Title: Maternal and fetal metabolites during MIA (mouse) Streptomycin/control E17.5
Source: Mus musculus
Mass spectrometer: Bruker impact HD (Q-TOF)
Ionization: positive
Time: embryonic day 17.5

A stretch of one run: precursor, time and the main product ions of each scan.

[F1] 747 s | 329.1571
strong (>30%): 329.157
medium (5-30%): 80.949 283.150 265.883 262.895 90.970 287.171 151.001 160.021 263.890

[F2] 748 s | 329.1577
strong (>30%): 329.155
medium (5-30%): 327.221 162.907 158.961 235.892 262.894 280.916 118.972 249.875 188.903

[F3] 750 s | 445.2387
strong (>30%): 445.240
medium (5-30%): 443.334 107.966 399.215 190.903 87.044 327.155 443.256
weak (<5%): 184.887 134.967

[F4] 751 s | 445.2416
strong (>30%): 445.241
medium (5-30%): 443.336 399.239 443.306 107.968 82.946 80.945 387.174 216.918 310.125

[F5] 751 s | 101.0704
strong (>30%): 101.071
medium (5-30%): 98.006

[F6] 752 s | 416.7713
strong (>30%): 80.947
medium (5-30%): 190.904 82.944 415.226 378.985 299.116 339.128 187.032 220.968 90.978

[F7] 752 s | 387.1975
strong (>30%): 387.198
medium (5-30%): 385.251 216.918 385.298 80.947 190.904 284.810 341.220 365.980 82.032

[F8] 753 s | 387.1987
strong (>30%): 387.196
medium (5-30%): 385.260 341.191 385.216 342.774 342.191 365.294 129.112 218.922 296.184

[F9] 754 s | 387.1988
strong (>30%): 387.200
medium (5-30%): 385.255 385.287 341.202 339.348 80.947 216.927
weak (<5%): 119.973 283.148 342.191

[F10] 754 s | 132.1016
strong (>30%): 111.019 132.104 78.998 86.099 121.962
medium (5-30%): 118.026 119.957

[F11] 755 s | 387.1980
strong (>30%): 387.201 385.258 80.949 341.196
medium (5-30%): 216.928 302.824 170.112 178.875 342.804 180.056

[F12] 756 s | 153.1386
strong (>30%): 153.140
medium (5-30%): 136.091 81.073 111.064
weak (<5%): 134.931

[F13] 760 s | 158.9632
strong (>30%): 90.976
medium (5-30%): 147.011 115.961 108.990 112.035

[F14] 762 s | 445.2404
strong (>30%): 445.240
medium (5-30%): 443.327 443.297 184.890 208.887 443.254 427.095 280.807 341.181 80.946

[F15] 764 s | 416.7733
strong (>30%): 80.949
medium (5-30%): 415.242 82.943 90.974 369.224 250.865 176.997 378.991 247.049 355.215

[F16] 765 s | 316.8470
strong (>30%): 80.949 155.061 233.036 315.060 184.885 148.937 191.025 246.999 135.003 208.917

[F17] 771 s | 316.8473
strong (>30%): 80.948
medium (5-30%): 148.937 184.073 135.000 315.203 135.973 190.907 208.901 90.973 153.934

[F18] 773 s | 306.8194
strong (>30%): 80.948 90.976
medium (5-30%): 138.908 85.102 182.893 140.067 304.995 305.206 135.001 107.965

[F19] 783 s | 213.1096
strong (>30%): 213.109
medium (5-30%): 130.086 195.132 107.010 84.958

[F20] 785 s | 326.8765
strong (>30%): 158.963 233.901 90.976
medium (5-30%): 279.903 245.880 261.889 159.960 235.905 325.155 152.992

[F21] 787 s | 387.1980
strong (>30%): 387.196
medium (5-30%): 385.253 80.948 216.921 218.913 385.294 182.873 175.954 341.204 260.842

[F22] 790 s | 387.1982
strong (>30%): 387.200 385.258
medium (5-30%): 90.977 385.214 216.916 341.189 148.934 80.948 185.888 284.151

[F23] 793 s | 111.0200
strong (>30%): 97.008 109.018 106.013 100.018 108.010
medium (5-30%): 94.990

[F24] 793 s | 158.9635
strong (>30%): 90.976
medium (5-30%): 137.977
weak (<5%): 116.974

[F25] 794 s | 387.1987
strong (>30%): 387.199 385.257
medium (5-30%): 341.192 364.864 80.942 123.118 158.024 82.947 216.925 345.230

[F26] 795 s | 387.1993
strong (>30%): 387.197 385.262
medium (5-30%): 216.923 80.948 82.945 316.979 375.410 284.803 339.345 254.819

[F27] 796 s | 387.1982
strong (>30%): 387.202
medium (5-30%): 385.251 216.925 385.288 134.999 342.197 80.948 352.276 82.946 157.000

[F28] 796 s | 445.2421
strong (>30%): 445.239
medium (5-30%): 80.949 443.340 216.922 443.301 399.241 82.940 226.943 138.906 158.961

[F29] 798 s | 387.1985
strong (>30%): 387.199 385.260
medium (5-30%): 216.924 184.889 266.948 341.203 160.074 321.020
weak (<5%): 158.913 125.080

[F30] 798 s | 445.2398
strong (>30%): 445.237
medium (5-30%): 399.241 206.895 226.952 80.946 130.044 443.272 216.917 443.044 443.218

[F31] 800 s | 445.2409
strong (>30%): 445.239
medium (5-30%): 399.233 443.336 80.946 443.305 107.968 276.881 282.898 90.975
weak (<5%): 406.239

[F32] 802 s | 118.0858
strong (>30%): 118.086
medium (5-30%): 98.964

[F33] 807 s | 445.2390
strong (>30%): 445.240
medium (5-30%): 443.284 443.335 80.947 399.223 134.999
weak (<5%): 296.880 107.967 384.196 206.898

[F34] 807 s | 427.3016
strong (>30%): 427.306
medium (5-30%): 90.978 184.884 80.946 310.834 258.895 198.869 396.871 242.916 290.944

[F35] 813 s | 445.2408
strong (>30%): 445.242
medium (5-30%): 206.893 399.231 107.967 443.341 80.948 222.930 443.307 376.991 316.840

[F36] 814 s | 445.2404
strong (>30%): 445.243
medium (5-30%): 443.320 399.226 208.892 443.290 80.951 158.963 206.896 218.914 442.492

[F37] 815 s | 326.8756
strong (>30%): 90.976 158.962
medium (5-30%): 208.899 242.182 80.946 123.084 135.004 135.116 279.900 278.855

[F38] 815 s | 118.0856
strong (>30%): 118.084
medium (5-30%): 116.972 117.975 118.124

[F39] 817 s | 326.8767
strong (>30%): 158.963 90.976
medium (5-30%): 284.906 190.909 243.888 135.006 261.856 284.780 325.275 80.947

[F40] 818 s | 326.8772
strong (>30%): 158.963 90.976 283.151
medium (5-30%): 325.326 134.999 325.276 325.219 286.918 206.888 197.065

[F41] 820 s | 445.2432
strong (>30%): 445.241
medium (5-30%): 443.330 216.923 443.296 399.236 400.232 80.945 386.193 314.176 76.932

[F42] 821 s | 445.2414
strong (>30%): 445.240
medium (5-30%): 80.947 443.295 206.893 399.233 443.341 82.944 216.925 443.137 160.003

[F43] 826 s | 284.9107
strong (>30%): 80.948 216.921 283.152 90.976 279.905
medium (5-30%): 218.921 82.944 261.892 148.936 281.900

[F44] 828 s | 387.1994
strong (>30%): 387.200 385.257
medium (5-30%): 80.948 216.928 343.183 151.036 242.849 341.207 148.941 318.990

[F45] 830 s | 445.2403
strong (>30%): 445.239
medium (5-30%): 443.295 399.244 90.972 216.922 80.947 443.332 385.001 400.250 134.997

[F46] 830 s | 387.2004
strong (>30%): 387.199 385.256
medium (5-30%): 216.920 80.947 90.974 218.932 341.192 257.071 175.147 384.967

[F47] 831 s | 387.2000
strong (>30%): 387.203 385.261
medium (5-30%): 216.926 218.922 80.946 341.197 385.194 220.979 90.979 254.846

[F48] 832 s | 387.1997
strong (>30%): 387.199 385.257
medium (5-30%): 80.948 216.921 82.946 218.911 90.973 345.219 217.044
weak (<5%): 114.894

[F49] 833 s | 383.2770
strong (>30%): 383.277
medium (5-30%): 216.920 80.944 335.258 216.819 141.032 208.895 90.971 381.262 381.300

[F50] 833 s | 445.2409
strong (>30%): 445.241
medium (5-30%): 80.948 90.977 443.312 216.899 216.924 443.022 276.816
weak (<5%): 107.964 376.833

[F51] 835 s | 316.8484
strong (>30%): 80.947 90.974
medium (5-30%): 135.004 248.931 149.062 299.197 193.052 248.867 315.077 176.974

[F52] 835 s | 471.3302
strong (>30%): 471.329
medium (5-30%): 216.927 232.239 173.802
weak (<5%): 469.304 80.948 298.775 134.998 402.838 200.950

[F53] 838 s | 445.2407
strong (>30%): 445.243
medium (5-30%): 443.299 399.239 80.948 216.922 443.336 82.946 275.879 218.927 107.967

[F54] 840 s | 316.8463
strong (>30%): 80.949 148.935
medium (5-30%): 90.973 82.945 107.969 292.941 315.199 162.055 169.000 191.894

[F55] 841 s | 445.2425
strong (>30%): 445.241
medium (5-30%): 216.925 443.326 443.293 226.952 80.945 90.975 399.246 208.890 402.005

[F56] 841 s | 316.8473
strong (>30%): 80.948
medium (5-30%): 90.977 148.937 205.047 229.975 232.830 184.881 135.002 132.991 158.964

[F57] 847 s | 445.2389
strong (>30%): 445.242
medium (5-30%): 443.297 80.946 216.926 341.191 399.235 353.184 387.042 140.971 443.339

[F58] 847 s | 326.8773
strong (>30%): 158.963 90.976
medium (5-30%): 190.900 261.894 190.052 279.930 89.032 190.974 325.253 260.955

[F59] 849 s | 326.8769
strong (>30%): 158.964 90.976
medium (5-30%): 80.947 325.259 325.336 325.192 220.868 203.055 162.051 107.964

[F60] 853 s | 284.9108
strong (>30%): 216.922 80.948 283.151 242.290 283.309
medium (5-30%): 233.901 251.914 90.973 261.982 283.281

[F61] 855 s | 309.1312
strong (>30%): 309.131
medium (5-30%): 80.945 82.945 142.904 165.014 185.895 267.972 307.143 94.094 140.906

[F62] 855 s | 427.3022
strong (>30%): 427.300
medium (5-30%): 80.948 90.975 258.897 218.927 425.287 258.958 164.000 256.813 132.989

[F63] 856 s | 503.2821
strong (>30%): 503.284
medium (5-30%): 501.333 216.924 82.944 457.281 80.949 458.017 226.964 308.941 265.951

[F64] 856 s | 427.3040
strong (>30%): 427.304
medium (5-30%): 90.975 226.955 425.285 425.203 425.354 288.941 422.024 419.094 232.980

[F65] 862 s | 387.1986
strong (>30%): 387.197 385.253
medium (5-30%): 80.948 216.922 385.212 341.189 184.894 218.915
weak (<5%): 384.270 90.976

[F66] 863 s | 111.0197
strong (>30%): 97.007 89.004 106.015
medium (5-30%): 100.014 100.948 88.003

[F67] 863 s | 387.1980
strong (>30%): 387.200 385.255
medium (5-30%): 216.924 80.947 385.286 341.193 218.920 319.206 385.217
weak (<5%): 316.891

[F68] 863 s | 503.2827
strong (>30%): 503.285
medium (5-30%): 457.273 458.282 274.977 501.310 336.897 300.940
weak (<5%): 123.054 140.067 163.998

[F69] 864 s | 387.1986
strong (>30%): 387.199 385.254 218.918
medium (5-30%): 216.926 260.966 252.973 341.195 90.974 262.983 271.120

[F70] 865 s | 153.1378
strong (>30%): 153.139
medium (5-30%): 127.101 151.122 123.092 136.047

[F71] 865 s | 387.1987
strong (>30%): 387.199 385.250
medium (5-30%): 385.186 80.946 341.194 216.920 90.975 218.917 283.156 327.901

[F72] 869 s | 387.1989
strong (>30%): 387.199
medium (5-30%): 385.263 216.923 385.222 385.303 90.974 93.041
weak (<5%): 218.916 211.268 257.174

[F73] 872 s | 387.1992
strong (>30%): 387.201 385.252
medium (5-30%): 216.921 341.194 90.978 82.943 252.881 175.033 158.969 295.186

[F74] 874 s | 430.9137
strong (>30%): 226.952 429.280
medium (5-30%): 90.975 128.953 158.961 362.927 158.951 428.329 226.893 320.858

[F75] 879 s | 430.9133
strong (>30%): 226.948
medium (5-30%): 158.961 90.975 294.126 429.247 145.017 302.806 320.871 428.303 238.902

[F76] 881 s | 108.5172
strong (>30%): 106.013 98.013 97.010 96.009 87.004
medium (5-30%): 77.998 99.945 95.010 83.997 97.950

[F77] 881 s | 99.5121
strong (>30%): 97.009 88.004
medium (5-30%): 98.006 96.009 89.001 79.000
weak (<5%): 87.002 92.949 83.995 97.090

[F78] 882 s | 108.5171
strong (>30%): 87.005 98.014 96.008
medium (5-30%): 97.008 86.007 95.011 106.014 99.951 88.006 89.005

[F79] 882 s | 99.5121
strong (>30%): 97.009
medium (5-30%): 88.004 98.006 87.003 96.008 89.002 93.001
weak (<5%): 96.979 78.001 80.000

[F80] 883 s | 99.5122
strong (>30%): 97.009 96.010 87.004
medium (5-30%): 88.005 98.006
weak (<5%): 79.018 82.997 89.000 78.998 78.000

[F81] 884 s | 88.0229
strong (>30%): 86.007 86.058

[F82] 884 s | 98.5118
strong (>30%): 87.004 96.009
medium (5-30%): 97.010 86.006 88.002 88.022 90.945
weak (<5%): 77.994 88.952 89.900

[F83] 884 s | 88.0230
strong (>30%): 86.007 77.999
medium (5-30%): 88.023

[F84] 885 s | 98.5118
strong (>30%): 96.009 87.004
medium (5-30%): 97.010 86.007 95.011 77.998
weak (<5%): 90.948 89.000 89.944 78.996

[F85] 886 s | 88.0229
strong (>30%): 86.007 78.000
medium (5-30%): 82.994

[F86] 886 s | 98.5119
strong (>30%): 87.004 96.009
medium (5-30%): 97.010 86.006 90.946 95.010
weak (<5%): 89.005 78.002 88.945 87.105

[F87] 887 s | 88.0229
strong (>30%): 86.006
medium (5-30%): 77.997 82.000 82.945

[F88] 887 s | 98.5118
strong (>30%): 87.004 96.008
medium (5-30%): 97.009 95.011 77.998 90.948
weak (<5%): 86.007 88.002 76.916 87.123

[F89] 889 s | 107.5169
strong (>30%): 86.006 95.012
medium (5-30%): 104.017 87.005 97.954 85.982 89.059 97.934 76.998

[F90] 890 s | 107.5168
strong (>30%): 86.007 95.012 87.005
medium (5-30%): 96.004 78.110 84.016 90.952 86.030 93.010 104.013

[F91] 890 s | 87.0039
strong (>30%): 87.003 77.001

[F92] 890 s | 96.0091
strong (>30%): 96.009 87.006
medium (5-30%): 86.008 77.000 88.952 90.018 90.946

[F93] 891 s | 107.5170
strong (>30%): 95.011 86.006 96.008 87.003 98.013
medium (5-30%): 79.937 104.018 85.004 77.000 95.029

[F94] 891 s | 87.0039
strong (>30%): 86.005
medium (5-30%): 87.005 86.060 86.954
weak (<5%): 87.095

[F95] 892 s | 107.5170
strong (>30%): 86.005 95.011 96.008 87.004
medium (5-30%): 97.950 93.020 104.009 85.007 106.000 104.978

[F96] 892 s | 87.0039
strong (>30%): 85.005

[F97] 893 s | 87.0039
strong (>30%): 87.005
medium (5-30%): 85.001 77.996 74.939

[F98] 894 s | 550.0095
strong (>30%): 526.993
medium (5-30%): 527.493 115.958 538.498 133.970 527.987
weak (<5%): 525.992 151.979 526.505 537.002

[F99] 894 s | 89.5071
strong (>30%): 87.004
medium (5-30%): 86.007
weak (<5%): 77.998 82.996 88.006 77.003

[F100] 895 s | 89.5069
strong (>30%): 87.004
medium (5-30%): 86.007 77.998
weak (<5%): 86.977 88.005
